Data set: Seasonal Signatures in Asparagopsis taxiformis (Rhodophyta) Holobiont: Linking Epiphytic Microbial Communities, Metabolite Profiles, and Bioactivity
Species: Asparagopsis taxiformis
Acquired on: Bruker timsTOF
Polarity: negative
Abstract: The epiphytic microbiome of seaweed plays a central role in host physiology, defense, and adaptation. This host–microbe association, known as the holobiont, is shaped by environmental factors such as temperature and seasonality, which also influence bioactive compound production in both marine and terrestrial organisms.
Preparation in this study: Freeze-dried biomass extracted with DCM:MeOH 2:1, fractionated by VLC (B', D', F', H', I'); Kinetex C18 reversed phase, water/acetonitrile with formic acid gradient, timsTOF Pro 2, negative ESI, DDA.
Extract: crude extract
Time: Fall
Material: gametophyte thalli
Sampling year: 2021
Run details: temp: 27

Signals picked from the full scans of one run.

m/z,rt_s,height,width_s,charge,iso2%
118.952,726,3.0e3,71,-,-
244.906,726,2.6e3,45,-,-
162.894,726,2.2e3,19,-,-
246.942,726,2.0e3,33,-,-
390.832,726,1.6e3,31,-,-
474.848,726,1.6e3,22,-,-
436.840,726,1.4e3,8,-,-
244.875,727,3.4e3,37,-,-
456.805,727,1.7e3,25,-,-
428.855,727,1.6e3,21,-,-
140.978,728,3.9e3,35,-,-
456.835,728,3.9e3,28,-,-
665.780,728,3.2e3,18,-,-
640.781,728,2.5e3,20,-,-
620.785,728,1.9e3,16,-,-
381.875,728,1.3e3,13,-,-
362.889,728,1.2e3,7,-,-
160.949,728,1.2e3,6,-,-
310.878,729,3.3e3,40,-,-
434.855,729,3.1e3,31,-,-
559.815,729,2.8e3,19,-,-
417.862,729,2.7e3,23,-,-
416.899,729,2.6e3,26,-,-
628.770,729,2.0e3,26,-,-
482.871,729,1.8e3,21,-,-
534.817,729,1.6e3,12,-,-
425.849,729,1.3e3,14,-,-
746.745,729,1.2e3,10,-,-
579.811,731,3.8e3,17,1,-
176.895,731,3.4e3,45,-,-
632.794,731,3.4e3,16,-,-
522.806,731,2.7e3,29,-,-
310.935,731,2.5e3,31,-,-
375.856,731,2.4e3,20,-,-
562.800,731,2.2e3,27,-,-
685.776,731,2.1e3,16,-,-
587.799,731,2.0e3,11,-,-
540.821,731,2.0e3,25,-,-
166.957,731,1.7e3,38,-,-
673.766,731,1.7e3,14,-,-
646.786,731,1.7e3,17,-,-
734.736,731,1.5e3,11,-,-
652.789,731,1.4e3,17,-,-
328.890,731,1.4e3,10,-,-
351.891,731,1.4e3,13,-,-
668.768,731,1.1e3,10,-,-
408.855,732,3.2e3,24,-,-
375.870,732,3.0e3,23,-,-
373.885,732,2.3e3,22,-,-
930.688,732,2.1e3,22,-,-
138.911,732,2.0e3,41,-,-
738.756,732,1.8e3,10,-,-
596.784,732,1.6e3,14,-,-
350.840,733,1.8e3,34,-,-
142.996,733,1.6e3,20,-,-
588.795,733,1.4e3,15,-,-
270.943,734,2.1e3,38,-,-
376.907,735,3.3e3,31,-,-
384.877,735,3.0e3,24,-,-
355.873,735,2.2e3,21,-,-
284.867,735,1.8e3,31,-,-
555.808,735,1.7e3,18,-,-
335.900,735,1.5e3,22,-,-
840.699,735,1.5e3,14,-,-
694.759,735,1.5e3,13,-,-
726.748,735,1.4e3,10,-,-
693.763,735,1.4e3,13,-,-
396.862,736,2.6e3,23,-,-
204.971,736,1.8e3,37,-,-
661.773,736,1.6e3,10,-,-
192.911,736,1.6e3,36,-,-
395.851,736,1.4e3,16,-,-
428.837,736,1.2e3,13,-,-
641.777,737,2.0e3,19,-,-
160.949,738,1.5e3,5,-,-
604.782,738,1.3e3,14,-,-
272.883,739,3.9e3,44,-,-
385.870,739,1.3e3,13,-,-
498.819,739,1.3e3,13,-,-
564.791,740,2.5e3,26,-,-
449.844,740,2.2e3,18,-,-
446.839,740,1.6e3,11,-,-
482.830,740,1.4e3,11,-,-
638.771,740,1.4e3,11,-,-
458.827,741,2.7e3,45,-,-
134.973,741,2.0e3,62,-,-
323.884,741,1.7e3,11,-,-
429.848,741,1.6e3,18,-,-
304.901,742,2.4e3,33,-,-
670.755,742,1.9e3,22,-,-
402.868,742,1.3e3,18,-,-
476.837,743,2.6e3,27,-,-
178.963,743,1.5e3,19,-,-
436.844,744,3.7e3,32,-,-
376.865,744,1.6e3,21,-,-
348.889,744,1.4e3,22,-,-
470.838,745,1.3e3,23,-,-
330.880,746,3.1e3,32,-,-
340.878,746,1.6e3,29,-,-
452.818,746,1.6e3,11,-,-
598.779,747,1.1e3,11,-,-
492.812,750,1.4e3,15,-,-
410.862,750,1.4e3,21,-,-
198.937,751,2.2e3,83,-,-
472.819,751,1.7e3,21,-,-
158.944,752,2.5e3,86,-,-
220.918,752,1.2e3,9,-,-
406.848,754,1.7e3,19,-,-
460.814,755,1.0e3,4,-,-
388.839,757,1.7e3,37,-,-
384.823,757,1.4e3,26,-,-
133.014,759,1.6e3,48,-,-
402.833,760,1.4e3,19,-,-
300.885,762,2.3e3,73,-,-
220.900,764,2.3e3,61,-,-
424.816,764,1.2e3,16,-,-
340.859,766,1.9e3,49,-,-
172.958,766,1.6e3,33,-,-
260.893,768,3.3e3,62,-,-
204.913,768,1.2e3,10,-,-
482.797,771,1.3e3,12,-,-
198.918,774,2.1e3,60,-,-
196.896,774,1.8e3,32,-,-
398.842,774,1.5e3,33,-,-
256.902,775,2.5e3,44,-,-
158.926,775,1.7e3,25,-,-
362.840,775,1.7e3,47,-,-
420.825,776,2.2e3,48,-,-
442.807,776,1.4e3,39,-,-
522.772,777,1.3e3,6,-,-
196.903,778,1.3e3,8,-,-
296.895,779,1.2e3,14,-,-
318.877,780,2.0e3,46,-,-
278.885,780,1.9e3,44,-,-
540.781,781,1.3e3,6,-,-
174.947,782,2.2e3,37,-,-
216.929,784,1.8e3,15,-,-
194.946,784,1.6e3,9,-,-
300.867,786,1.8e3,49,-,-
369.836,787,1.4e3,17,-,-
201.026,802,1.7e3,40,-,-
304.902,809,1.8e3,16,-,-
436.842,812,2.3e3,29,-,-
204.970,813,1.5e3,26,-,-
434.844,814,1.1e3,5,-,-
330.880,815,2.3e3,31,-,-
458.826,815,1.3e3,18,-,-
176.895,817,1.4e3,19,-,-
246.930,818,1.7e3,25,-,-
476.836,818,1.3e3,12,-,-
612.796,818,1.2e3,9,-,-
299.044,822,3.3e3,13,-,-
512.980,822,1.9e3,7,-,-
407.016,823,2.5e3,9,-,-
341.045,823,2.3e3,9,-,-
472.988,823,1.5e3,5,-,-
310.878,827,3.1e3,34,-,-
456.834,827,1.5e3,20,-,-
222.915,827,1.5e3,28,-,-
244.906,828,3.2e3,36,-,-
350.870,828,3.2e3,34,-,-
416.842,828,3.0e3,30,-,-
506.832,828,2.7e3,26,-,-
166.957,829,2.5e3,37,-,-
284.867,829,2.3e3,27,-,-
376.907,829,1.6e3,23,-,-
162.960,830,3.3e3,38,-,-
350.839,830,1.5e3,9,-,-
328.882,831,1.7e3,25,-,-
270.943,831,1.5e3,34,-,-
612.796,831,1.5e3,5,-,-
246.943,831,1.4e3,6,-,-
178.903,832,2.6e3,42,-,-
286.891,832,2.0e3,49,-,-
244.875,833,3.6e3,32,-,-
184.968,834,1.5e3,22,-,-
434.854,834,1.3e3,11,-,-
140.978,835,3.4e3,39,-,-
352.863,835,2.5e3,45,-,-
156.921,835,1.6e3,25,-,-
265.148,836,3.4e3,4,-,-
206.155,838,3.5e3,4,-,-
311.169,841,3.8e3,5,-,-
171.139,841,2.2e3,5,-,-
180.926,842,1.5e3,26,-,-
305.215,843,3.0e3,6,-,-
325.184,845,2.9e3,9,-,-
246.898,845,2.3e3,41,-,-
339.200,849,2.6e3,5,-,-
473.283,853,3.5e3,6,-,-
366.166,856,3.2e3,26,-,-
199.171,859,3.9e3,6,-,-
156.955,859,1.4e3,14,-,-
261.060,859,1.3e3,10,-,-
467.231,860,2.5e3,37,-,-
443.141,861,1.8e3,37,-,-
343.267,861,1.7e3,31,-,-
327.179,862,1.5e3,6,-,-
419.151,863,2.4e3,24,-,-
533.352,864,2.5e3,38,-,-
587.339,865,1.8e3,19,-,-
687.578,865,1.4e3,12,-,-
520.393,865,1.3e3,8,-,-
225.186,866,3.0e3,5,-,-
375.294,866,2.7e3,27,-,-
701.593,866,2.0e3,30,-,-
449.294,867,1.8e3,25,-,-
307.196,867,1.8e3,29,-,-
429.247,868,2.8e3,43,-,-
100.934,868,2.7e3,33,-,-
446.241,868,1.5e3,13,-,-
465.224,868,1.3e3,7,-,-
156.955,868,1.3e3,7,-,-
511.360,869,3.0e3,28,-,-
617.482,869,2.0e3,29,-,-
172.843,869,1.9e3,43,-,-
534.409,869,1.8e3,26,-,-
618.484,869,1.3e3,15,-,-
236.105,869,1.1e3,9,-,-
453.271,870,3.6e3,27,-,-
519.390,870,3.3e3,25,-,-
390.312,870,3.2e3,35,-,-
213.186,870,3.1e3,6,-,-
718.314,870,3.1e3,42,-,-
172.958,870,2.5e3,41,-,-
641.572,870,2.3e3,34,-,-
240.079,870,1.6e3,31,-,-
534.354,870,1.5e3,18,-,-
331.288,870,1.3e3,8,-,-
136.892,870,1.3e3,10,-,-
677.549,871,3.2e3,26,-,-
409.265,871,2.9e3,37,-,-
510.364,872,2.7e3,28,-,-
297.244,872,1.4e3,6,-,-
221.067,873,1.5e3,38,-,-
444.244,874,3.4e3,28,-,-
299.045,874,1.2e3,12,-,-
312.291,876,1.8e3,27,-,-
678.551,876,1.8e3,23,-,-
679.548,876,1.5e3,22,-,-
465.313,878,1.7e3,38,-,-
239.202,879,3.3e3,8,-,-
690.282,879,1.7e3,20,-,-
261.060,879,1.5e3,30,-,-
469.239,885,1.5e3,42,-,-
180.926,891,1.5e3,12,-,-
